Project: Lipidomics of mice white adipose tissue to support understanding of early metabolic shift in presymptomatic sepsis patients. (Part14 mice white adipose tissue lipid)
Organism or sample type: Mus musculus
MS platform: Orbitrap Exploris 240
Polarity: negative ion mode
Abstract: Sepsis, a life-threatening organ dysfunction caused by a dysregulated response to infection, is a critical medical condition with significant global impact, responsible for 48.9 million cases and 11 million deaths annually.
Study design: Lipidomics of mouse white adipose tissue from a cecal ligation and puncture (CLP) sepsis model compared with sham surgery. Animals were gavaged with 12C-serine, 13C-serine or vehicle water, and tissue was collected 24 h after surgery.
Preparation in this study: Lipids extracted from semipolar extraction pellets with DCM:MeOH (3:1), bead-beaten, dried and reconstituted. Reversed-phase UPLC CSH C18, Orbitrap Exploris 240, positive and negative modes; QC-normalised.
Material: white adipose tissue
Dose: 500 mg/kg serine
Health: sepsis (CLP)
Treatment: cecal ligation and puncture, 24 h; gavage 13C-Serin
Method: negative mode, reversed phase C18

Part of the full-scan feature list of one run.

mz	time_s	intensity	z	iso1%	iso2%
797.165	382	4.4e6	1	70	-
719.149	382	3.4e6	1	67	81
683.172	382	2.7e6	1	67	50
746.168	382	1.8e6	1	68	50
828.094	382	1.6e6	1	66	46
826.560	383	3.4e6	1	54	16
810.034	395	1.1e7	1	54	46
808.037	395	9.8e6	1	63	-
818.065	396	1.9e7	1	70	81
799.139	396	1.1e7	1	73	56
828.094	396	8.6e6	1	72	57
719.149	396	5.8e6	1	64	78
797.165	396	4.6e6	1	62	-
755.175	396	1.3e6	1	69	54
816.070	396	1.1e6	1	68	-
202.079	396	3.0e6	1	12	-
747.168	396	2.9e6	1	62	32
203.087	396	1.2e6	-	-	-
729.177	396	1.0e6	1	64	46
746.168	397	3.6e6	-	-	-
593.122	398	6.2e7	1	59	42
683.172	398	1.1e7	1	62	50
639.127	398	2.3e6	1	55	43
740.546	398	1.6e6	1	53	18
546.189	402	5.3e6	1	32	96
556.217	402	1.3e6	1	34	59
550.183	403	1.6e6	1	31	11
815.553	409	8.5e5	1	45	15
747.565	410	8.6e6	1	47	15
738.507	412	1.2e6	1	47	14
850.559	412	1.8e6	1	55	27
249.978	413	2.4e6	1	7	-
235.926	413	2.0e6	-	-	-
239.949	413	1.2e6	1	5	34
225.897	413	1.0e6	-	-	-
782.637	424	1.2e6	1	48	13
834.528	428	2.8e6	1	54	18
906.118	432	1.8e6	1	67	81
898.087	433	2.9e6	1	58	46
896.089	433	2.4e6	1	72	-
887.193	433	1.9e6	1	71	61
888.058	433	9.3e5	1	63	63
776.544	435	1.0e6	1	47	14
219.845	439	8.4e5	-	-	-
885.549	441	6.1e6	1	53	17
762.507	443	2.2e6	1	50	18
826.560	444	7.5e6	1	50	15
932.105	454	4.0e6	1	79	66
922.077	454	2.0e6	1	84	103
947.181	454	2.8e6	1	84	71
896.185	454	1.6e6	1	70	64
903.153	454	1.4e6	1	81	70
202.079	455	1.3e6	-	-	-
869.165	456	2.1e6	1	75	98
743.139	456	1.3e7	1	70	58
749.581	456	1.2e6	-	-	-
833.189	456	1.2e6	1	74	67
852.575	457	1.8e6	1	56	20
788.523	457	1.7e6	1	53	18
580.495	457	9.6e5	1	43	12
810.528	460	2.6e6	1	52	16
803.196	460	8.8e5	-	-	-
870.547	462	1.6e6	1	56	15
802.560	462	2.1e7	1	49	14
667.141	462	8.0e6	1	63	51
902.113	462	2.5e6	1	80	64
595.101	462	2.0e6	1	54	38
932.517	462	9.3e5	1	52	19
206.973	463	4.4e6	-	-	-
892.084	463	1.4e6	1	73	93
600.244	475	1.6e6	1	35	67
743.139	475	1.1e6	1	64	55
610.273	475	9.3e5	1	39	37
828.575	476	7.1e6	1	51	15
786.528	476	2.4e6	1	49	20
738.507	477	2.4e6	1	47	15
1044.118	484	2.9e6	1	53	26
1050.151	484	2.7e6	1	83	-
1053.154	484	1.3e6	-	-	-
1041.122	485	5.3e6	-	-	-
202.079	485	1.7e6	-	-	-
1036.087	485	1.3e6	-	-	-
1026.195	485	8.6e5	1	40	15
941.205	486	2.9e6	1	88	-
943.203	486	3.3e6	1	62	41
951.234	487	2.3e7	1	88	79
313.078	487	8.7e6	1	21	12
1021.197	487	7.8e6	1	86	80
1032.091	487	6.6e6	1	77	59
1040.122	487	5.7e6	-	-	-
239.060	487	5.5e6	-	-	-
1030.093	487	4.9e6	1	88	-
223.028	487	2.8e6	-	-	-
1052.150	487	2.3e6	-	-	-
968.223	487	1.7e6	1	83	82
387.097	487	1.1e6	1	39	21
297.047	487	9.0e5	1	18	-
977.230	487	8.7e5	1	93	93
1020.221	487	8.7e5	-	-	-
1042.120	488	6.4e6	1	69	-
764.523	491	3.3e6	1	50	15
743.139	493	1.8e7	1	71	59
922.077	493	2.0e6	1	87	102
789.144	493	1.2e6	-	-	-
869.165	494	2.6e6	1	74	92
903.152	494	1.4e6	1	78	67
896.184	494	1.3e6	1	88	71
797.604	494	5.5e6	1	48	13
947.181	494	3.7e6	1	82	68
932.106	495	3.4e6	1	83	69
790.145	495	9.5e5	1	76	39
833.189	496	2.3e6	1	76	63
873.162	496	1.1e6	1	49	24
714.508	498	4.7e6	1	46	14
746.512	503	5.1e6	1	49	13
748.309	512	1.4e6	1	46	100
740.523	513	5.2e6	1	47	13
774.325	541	2.5e6	1	43	94
703.496	541	1.4e6	1	41	12
784.353	542	1.2e6	1	48	72
771.484	542	1.0e6	1	43	11
778.320	542	8.7e5	1	39	-
722.512	543	9.6e6	1	46	11
219.845	545	9.3e5	-	-	-
788.580	549	1.1e6	1	48	13
775.596	549	9.7e5	1	58	16
878.591	549	8.9e5	1	57	21
748.528	554	2.1e6	1	49	-
778.560	556	4.8e6	1	46	12
698.513	571	1.9e6	1	46	13
804.575	575	8.5e6	1	49	15
961.212	575	1.6e6	1	78	64
980.136	575	1.5e6	1	84	100
972.106	576	1.7e6	1	61	52
817.157	576	9.9e5	1	83	65
970.108	576	1.3e6	1	75	-
599.500	587	9.8e5	1	42	16
582.510	587	4.2e6	1	43	13
572.481	587	1.4e6	1	41	32
650.497	587	1.4e6	1	45	12
854.591	591	6.7e6	1	54	15
790.539	591	3.4e6	1	52	18
830.591	593	2.5e6	1	53	17
724.309	602	2.1e6	1	40	100
734.338	602	8.7e5	1	43	68
206.973	614	4.5e6	-	-	-
893.155	614	1.1e6	1	82	81
898.578	615	2.0e6	1	54	16
830.591	616	2.3e7	1	51	14
965.195	616	2.3e6	1	91	83
960.549	616	1.1e6	1	56	18
1025.161	622	2.1e6	1	97	94
716.523	622	1.2e6	-	-	-
751.458	622	1.1e6	1	43	13
679.496	623	1.9e6	1	44	10
760.354	623	1.2e6	1	43	65
750.325	626	2.0e6	1	43	98
743.139	633	1.9e6	1	72	-
1096.217	634	4.5e6	1	99	-
1093.240	635	1.2e6	-	-	-
1116.139	635	6.4e6	1	78	48
1114.141	635	5.6e6	1	97	-
1106.110	635	4.7e6	1	73	64
1124.169	635	3.3e6	1	98	95
1104.112	635	3.1e6	1	99	-
745.138	635	1.1e6	-	-	-
1025.252	636	2.1e7	1	98	89
313.078	636	4.8e6	1	21	14
239.060	636	4.4e6	-	-	-
223.028	636	3.4e6	-	-	-
1042.242	636	1.7e6	1	100	91
202.079	636	1.5e6	1	15	-
1095.216	637	4.7e6	-	-	-
1017.222	637	2.6e6	1	69	48
1015.224	637	2.3e6	1	95	-
387.097	637	1.5e6	1	36	23
1094.241	637	1.1e6	-	-	-
1128.173	637	1.0e6	-	-	-
766.539	638	1.2e7	1	48	15
834.526	638	1.2e6	-	-	-
1120.136	639	9.9e5	-	-	-
742.539	640	2.0e6	1	44	-
1025.252	658	1.2e6	1	92	86
779.341	658	1.1e6	-	-	-
304.914	658	1.0e6	-	-	-
705.512	661	8.1e6	1	45	11
704.515	661	1.9e6	-	-	-
786.369	661	1.9e6	1	47	69
796.398	661	1.3e6	1	48	37
249.978	661	9.3e5	1	8	-
764.581	661	9.2e5	1	42	14
235.926	661	9.2e5	1	5	-
810.526	663	8.4e5	1	46	-
742.539	664	7.7e6	1	47	15
777.473	665	1.0e6	1	47	-
773.499	666	1.1e6	-	-	-
776.340	667	2.6e6	1	44	95
780.336	667	9.8e5	1	38	16
750.544	668	9.9e5	1	50	15
219.845	670	8.5e5	-	-	-
774.544	671	1.1e6	1	52	16
700.528	712	1.4e6	-	-	-
750.544	725	3.7e6	1	50	13
726.325	754	1.7e6	-	-	-
728.322	754	1.5e6	1	42	34
1054.155	758	1.1e6	1	84	101
1046.124	758	1.3e6	1	72	60
1044.126	758	1.0e6	1	88	-
726.544	758	1.0e6	1	48	-
1035.230	758	9.6e5	1	82	72
855.659	759	1.2e6	1	56	20
832.607	763	3.0e6	1	51	14
1013.199	774	1.1e6	-	-	-
1011.200	775	1.2e6	1	86	-
1079.188	785	1.1e6	1	95	95
875.145	787	2.1e6	1	81	73
965.195	787	5.9e6	1	91	85
752.340	788	2.5e6	1	45	90
762.369	788	1.4e6	1	49	83
756.336	788	8.5e5	1	41	16
681.512	789	7.6e6	1	42	12
680.515	789	1.9e6	-	-	-
772.398	789	1.2e6	1	45	33
749.499	789	8.8e5	1	44	-
627.476	790	1.4e6	1	43	35
593.122	790	1.0e6	1	56	38
1175.178	791	9.7e5	1	105	-
1168.259	792	2.3e6	-	-	-
1091.242	793	4.6e6	1	63	50
1198.188	793	3.8e6	1	116	104
1188.159	793	3.6e6	1	111	-
1180.126	793	3.4e6	1	75	66
1089.241	793	3.1e6	1	107	-
1118.269	793	2.5e6	1	59	40
1178.122	793	2.1e6	1	90	-
1116.270	793	1.9e6	1	94	-
202.079	793	5.4e6	1	13	-
387.097	793	4.5e6	1	34	21
1169.252	793	3.3e6	1	71	80
1071.167	793	2.6e6	1	78	86
1115.210	793	1.7e6	1	72	70
1099.271	794	9.5e7	1	105	104
239.060	794	2.9e7	-	-	-
223.028	794	2.7e7	-	-	-
965.195	794	1.5e7	1	93	82
313.078	794	1.2e7	1	20	13
875.145	794	5.0e6	1	89	73
240.059	794	3.8e6	1	10	-
224.027	794	3.6e6	1	10	-
1028.160	794	3.2e6	1	53	27
1167.258	794	2.8e6	-	-	-
241.056	794	2.7e6	-	-	-
225.025	794	2.6e6	-	-	-
203.087	794	1.8e6	-	-	-
297.047	794	1.8e6	1	27	21
893.155	794	1.0e6	-	-	-
812.541	794	1.3e6	1	61	-
744.554	795	1.0e7	1	47	13
1085.219	795	1.6e6	1	96	102
311.169	795	9.2e5	-	-	-
707.528	796	1.1e7	1	44	10
653.491	796	5.5e6	1	40	32
663.520	796	2.4e6	1	58	-
706.531	796	2.2e6	-	-	-
808.442	796	1.5e6	1	49	17
636.557	796	1.2e6	1	49	-
325.184	796	1.1e6	1	22	-
778.356	796	1.8e6	1	43	93
491.359	796	1.3e6	1	31	9
249.978	796	1.2e6	-	-	-
1011.200	797	3.1e6	1	99	92
798.414	797	1.0e6	1	39	36
1085.129	797	1.0e6	1	98	100
775.515	797	8.5e5	1	51	-
894.156	797	8.5e5	1	88	42
788.385	798	9.5e5	1	46	77
1025.162	806	9.9e6	1	101	93
1115.211	806	1.8e6	1	100	97
1139.154	806	1.4e6	1	110	97
778.575	806	1.4e6	1	49	16
843.659	807	1.0e6	1	51	18
951.233	807	1.8e6	1	96	79
1011.200	808	3.5e6	1	94	86
965.195	811	1.1e7	1	93	86
875.145	811	3.7e6	1	83	74
1079.188	811	3.3e6	1	99	92
1003.170	811	2.2e6	1	66	40
1002.172	811	1.7e6	-	-	-
1001.171	811	1.6e6	-	-	-
1102.087	811	1.5e6	1	61	48
1029.194	811	1.4e6	1	96	49
1028.188	811	1.3e6	-	-	-
1101.090	811	1.3e6	-	-	-
1100.089	811	1.1e6	-	-	-
951.234	813	1.0e7	1	87	78
1019.221	813	2.9e6	1	92	77
941.205	813	1.4e6	1	82	98
815.178	813	9.1e5	1	72	61
1120.143	815	2.0e6	1	77	59
1118.144	815	1.4e6	1	95	-
1128.175	815	9.5e5	1	104	-
1109.249	815	9.4e5	1	104	108
968.193	816	4.6e6	1	56	-
728.559	816	2.4e6	1	50	-
1011.200	817	2.9e6	1	97	83
1254.147	817	2.0e6	1	94	72
1252.149	817	1.3e6	1	105	-
1262.179	817	2.2e6	1	109	-
1173.290	818	4.6e7	1	110	-
223.028	818	1.5e7	-	-	-
239.060	818	1.4e7	-	-	-
313.078	818	7.4e6	1	19	14
1165.260	818	4.6e6	1	76	59
1243.263	818	4.2e6	1	96	81
1163.262	818	3.4e6	1	101	-
202.079	818	3.4e6	1	11	-
1264.177	818	3.1e6	1	83	65
1242.277	818	2.6e6	-	-	-
1190.280	818	2.3e6	1	99	103
1241.276	818	2.1e6	-	-	-
240.059	818	2.0e6	-	-	-
225.025	818	1.9e6	-	-	-
224.027	818	1.8e6	1	11	-
778.575	818	1.8e6	1	45	-
297.047	818	1.7e6	1	21	14
241.056	818	1.3e6	-	-	-
387.097	818	1.0e6	1	33	21
203.087	818	8.9e5	-	-	-
1199.286	818	8.7e5	1	89	104
857.675	819	2.0e7	1	53	18
925.662	819	2.7e6	1	56	25
1272.208	819	2.6e6	1	101	110
993.649	819	9.0e5	1	55	22
1177.179	819	1.1e6	1	71	51
831.659	820	8.8e6	1	53	17
1115.212	820	3.9e6	1	108	102
1025.161	820	2.3e6	1	100	105
815.178	820	2.2e6	-	-	-
816.179	820	2.0e6	-	-	-
817.178	820	1.7e6	1	48	27
899.646	820	1.4e6	1	57	20
743.139	820	1.3e6	1	76	61
657.512	821	8.8e5	1	40	-
206.973	822	1.5e6	-	-	-
683.528	824	3.9e6	1	38	10
754.356	824	1.1e6	1	41	100
764.385	824	8.4e5	1	47	67
682.530	825	9.1e5	-	-	-
815.178	828	6.1e6	1	75	64
905.228	828	3.5e6	1	86	79
593.122	828	3.5e6	1	56	41
1026.162	828	1.7e6	-	-	-
1217.134	828	1.5e6	1	121	-
655.507	828	1.5e6	1	44	41
743.139	828	1.4e6	1	67	49
639.127	828	1.2e6	1	60	44
235.926	828	9.3e5	-	-	-
709.543	828	4.9e6	1	40	11
708.546	828	1.2e6	-	-	-
780.372	828	1.1e6	1	41	94
249.978	828	1.1e6	1	7	-
248.960	828	9.8e5	1	6	-
965.195	832	2.0e6	1	90	88
859.690	832	1.3e6	1	56	19
1236.145	832	9.3e5	1	103	67
1055.244	832	8.5e5	-	-	-
854.672	832	8.4e5	1	59	28
690.604	835	3.4e6	1	48	15
680.575	835	9.2e5	1	64	50
1336.197	836	2.1e6	1	119	-
239.060	837	5.0e6	-	-	-
1328.167	837	2.9e6	1	82	77
1237.280	837	2.6e6	1	122	-
743.139	837	2.5e6	1	71	58
965.195	837	2.1e6	1	91	89
297.047	837	1.1e6	1	19	19
1346.227	837	1.1e6	1	116	-
224.027	837	1.0e6	-	-	-
664.588	837	9.9e5	1	53	14
1247.309	837	2.7e7	1	120	-
223.028	837	8.1e6	-	-	-
313.078	837	5.3e6	1	24	14
1239.279	837	4.2e6	1	81	65
1317.284	837	3.4e6	1	88	85
1265.300	837	2.6e6	1	85	60
1055.244	837	2.3e6	1	90	82
202.079	837	2.0e6	1	10	-
1264.298	837	1.8e6	-	-	-
1025.161	837	1.6e6	1	93	104
1315.295	837	1.5e6	1	115	-
1326.169	837	1.5e6	1	130	-
845.675	838	5.0e6	1	52	15
1115.212	838	3.3e6	1	99	108
913.662	839	1.1e6	1	42	14
1194.162	840	1.5e6	1	81	66
1204.187	840	9.8e5	1	73	49
1192.164	840	9.8e5	1	88	-
1055.245	843	1.6e6	1	99	96
743.139	845	1.3e6	1	74	-
1025.162	849	9.4e5	1	94	89
